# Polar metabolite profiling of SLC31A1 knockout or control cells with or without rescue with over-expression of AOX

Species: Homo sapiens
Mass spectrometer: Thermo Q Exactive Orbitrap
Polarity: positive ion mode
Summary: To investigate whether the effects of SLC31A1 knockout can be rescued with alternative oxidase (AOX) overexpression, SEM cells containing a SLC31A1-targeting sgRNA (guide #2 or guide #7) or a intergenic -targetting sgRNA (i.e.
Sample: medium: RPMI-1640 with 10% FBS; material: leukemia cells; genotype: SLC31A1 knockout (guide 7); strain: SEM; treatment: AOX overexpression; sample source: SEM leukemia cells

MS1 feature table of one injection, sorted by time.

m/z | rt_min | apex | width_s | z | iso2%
102.128 | 6.41 | 3.2e5 | 38 | - | -
364.988 | 6.41 | 1.7e5 | 19 | - | -
188.128 | 6.41 | 1.3e5 | 27 | - | -
869.937 | 6.41 | 5.6e4 | 19 | - | -
373.279 | 6.41 | 5.2e4 | 27 | - | -
201.051 | 6.41 | 4.6e4 | 46 | - | -
161.092 | 6.43 | 2.1e5 | 72 | - | -
293.097 | 6.43 | 1.8e5 | 6 | - | -
302.134 | 6.43 | 1.6e5 | 9 | - | -
102.060 | 6.43 | 7.5e4 | 35 | - | -
162.112 | 6.43 | 7.1e4 | 22 | - | -
208.108 | 6.43 | 6.1e4 | 24 | - | -
197.056 | 6.43 | 6.0e4 | 39 | - | -
367.004 | 6.43 | 5.8e4 | 16 | - | -
185.101 | 6.43 | 5.6e4 | 15 | - | -
185.085 | 6.43 | 5.3e4 | 9 | - | -
319.093 | 6.43 | 5.1e4 | 22 | - | -
204.134 | 6.43 | 4.3e4 | 9 | - | -
439.062 | 6.43 | 4.2e4 | 24 | - | -
282.119 | 6.43 | 4.0e4 | 15 | - | -
285.094 | 6.43 | 4.0e4 | 30 | - | -
90.091 | 6.46 | 2.1e5 | 16 | - | -
152.057 | 6.46 | 1.2e5 | 19 | - | -
202.108 | 6.46 | 3.8e4 | 33 | - | -
247.129 | 6.48 | 1.6e5 | 21 | - | -
350.001 | 6.48 | 4.5e4 | 15 | - | -
218.066 | 6.48 | 4.3e4 | 27 | - | -
173.165 | 6.48 | 3.9e4 | 13 | - | -
202.180 | 6.48 | 3.6e4 | 27 | - | -
127.039 | 6.48 | 3.4e4 | 10 | - | -
420.955 | 6.51 | 1.2e5 | 47 | - | -
90.547 | 6.51 | 5.8e4 | 78 | - | -
270.109 | 6.51 | 4.4e4 | 24 | - | -
398.976 | 6.51 | 4.2e4 | 15 | - | -
236.149 | 6.51 | 3.8e4 | 18 | - | -
816.927 | 6.53 | 3.0e5 | 71 | 1 | 16
286.104 | 6.53 | 8.5e4 | 24 | - | -
493.119 | 6.53 | 7.7e4 | 106 | - | -
305.133 | 6.53 | 6.8e4 | 56 | - | -
435.937 | 6.53 | 5.5e4 | 46 | - | -
124.022 | 6.53 | 4.1e4 | 21 | - | -
170.045 | 6.53 | 3.5e4 | 15 | - | -
150.076 | 6.56 | 1.6e5 | 30 | - | -
120.061 | 6.56 | 1.0e5 | 19 | - | -
459.974 | 6.56 | 7.7e4 | 59 | - | -
300.118 | 6.56 | 5.3e4 | 24 | - | -
167.089 | 6.56 | 3.6e4 | 13 | - | -
161.165 | 6.58 | 2.3e5 | 25 | - | -
113.107 | 6.58 | 1.8e5 | 24 | - | -
557.991 | 6.58 | 5.1e4 | 13 | - | -
115.123 | 6.58 | 3.9e4 | 16 | - | -
236.113 | 6.58 | 3.5e4 | 15 | - | -
248.095 | 6.58 | 3.0e4 | 9 | - | -
148.097 | 6.61 | 1.2e5 | 21 | - | -
146.062 | 6.61 | 8.5e4 | 21 | - | -
602.000 | 6.61 | 7.0e4 | 24 | - | -
182.045 | 6.61 | 6.2e4 | 19 | - | -
248.150 | 6.61 | 6.0e4 | 24 | - | -
246.097 | 6.61 | 3.6e4 | 15 | - | -
102.056 | 6.63 | 1.1e5 | 9 | - | -
912.005 | 6.63 | 8.9e4 | 13 | - | -
436.930 | 6.63 | 5.7e4 | 44 | - | -
516.037 | 6.66 | 4.2e5 | 22 | - | -
130.086 | 6.66 | 1.3e5 | 18 | - | -
136.062 | 6.66 | 7.7e4 | 7 | - | -
178.107 | 6.66 | 4.0e4 | 10 | - | -
154.044 | 6.66 | 3.5e4 | 28 | - | -
120.061 | 6.68 | 1.9e5 | 15 | - | -
120.071 | 6.68 | 9.2e4 | 18 | - | -
167.095 | 6.68 | 6.4e4 | 9 | - | -
226.119 | 6.68 | 5.6e4 | 15 | - | -
179.064 | 6.68 | 3.7e4 | 33 | - | -
358.367 | 6.68 | 3.4e4 | 12 | - | -
250.988 | 6.68 | 3.0e4 | 12 | - | -
434.934 | 6.71 | 2.8e5 | 59 | - | -
85.028 | 6.71 | 1.5e5 | 40 | - | -
157.134 | 6.71 | 1.1e5 | 33 | - | -
397.144 | 6.71 | 8.1e4 | 18 | - | -
206.090 | 6.71 | 6.6e4 | 12 | - | -
501.002 | 6.71 | 5.8e4 | 46 | - | -
659.038 | 6.71 | 4.3e4 | 6 | - | -
331.001 | 6.71 | 4.0e4 | 13 | - | -
223.043 | 6.71 | 3.7e4 | 9 | - | -
933.974 | 6.71 | 3.1e4 | 10 | - | -
913.008 | 6.71 | 3.1e4 | 6 | - | -
263.069 | 6.73 | 1.8e5 | 13 | - | -
246.113 | 6.73 | 1.5e5 | 13 | - | -
461.358 | 6.73 | 1.2e5 | 77 | - | -
517.040 | 6.73 | 9.2e4 | 19 | - | -
444.378 | 6.73 | 8.2e4 | 56 | - | -
222.055 | 6.73 | 6.9e4 | 22 | - | -
546.006 | 6.73 | 6.7e4 | 12 | - | -
285.051 | 6.73 | 6.7e4 | 12 | - | -
128.051 | 6.73 | 6.6e4 | 16 | - | -
830.902 | 6.73 | 6.0e4 | 50 | - | -
338.088 | 6.73 | 5.2e4 | 22 | - | -
103.039 | 6.76 | 4.2e5 | 27 | - | -
836.906 | 6.76 | 4.0e5 | 18 | 1 | 25
852.881 | 6.76 | 1.3e5 | 18 | - | -
234.077 | 6.76 | 8.3e4 | 15 | - | -
